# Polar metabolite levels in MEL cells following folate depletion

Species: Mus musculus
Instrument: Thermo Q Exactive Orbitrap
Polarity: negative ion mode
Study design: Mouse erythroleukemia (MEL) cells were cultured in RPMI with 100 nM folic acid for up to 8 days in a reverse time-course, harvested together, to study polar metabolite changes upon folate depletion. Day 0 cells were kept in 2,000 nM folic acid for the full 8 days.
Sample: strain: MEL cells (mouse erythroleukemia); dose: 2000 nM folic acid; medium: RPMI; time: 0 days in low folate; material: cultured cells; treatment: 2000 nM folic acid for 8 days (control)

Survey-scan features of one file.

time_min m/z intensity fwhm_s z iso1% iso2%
2.21 229.156 1.3e5 6 - - -
2.21 236.093 1.2e5 9 - - -
2.21 301.159 1.2e5 9 - - -
2.21 173.082 1.0e5 64 - - -
2.21 169.088 9.4e4 33 - - -
2.21 217.109 8.1e4 13 - - -
2.21 261.135 7.9e4 6 - - -
2.21 255.161 7.6e4 7 - - -
2.21 372.158 6.7e4 6 - - -
2.21 257.104 6.3e4 13 - - -
2.21 487.651 6.1e4 10 - - -
2.21 194.083 5.8e4 13 - - -
2.21 189.114 4.9e4 15 - - -
2.21 167.072 4.5e4 53 - - -
2.21 79.957 4.3e4 13 - - -
2.21 245.104 3.8e4 56 - - -
2.24 765.528 6.1e4 47 - - -
2.24 243.161 4.8e4 22 - - -
2.24 448.214 3.5e4 7 - - -
2.28 163.025 3.0e4 29 - - -
2.28 874.625 2.7e4 6 - - -
2.31 155.035 9.9e4 17 - - -
2.31 129.060 5.2e4 17 - - -
2.31 752.555 2.2e4 6 - - -
2.33 93.035 9.9e4 12 - - -
2.33 143.916 3.2e4 22 - - -
2.33 873.677 3.0e4 69 - - -
2.33 184.098 2.6e4 19 - - -
2.33 184.062 2.4e4 12 - - -
2.33 737.500 2.2e4 7 - - -
2.36 183.067 1.0e5 42 - - -
2.36 146.025 5.2e4 15 - - -
2.36 154.960 3.4e4 157 - - -
2.36 105.056 2.6e4 9 - - -
2.36 170.102 2.5e4 22 - - -
2.36 894.593 2.5e4 26 - - -
2.38 225.161 3.4e4 19 - - -
2.38 154.015 3.1e4 16 - - -
2.38 197.050 2.6e4 10 - - -
2.41 201.077 2.1e5 35 1 11 -
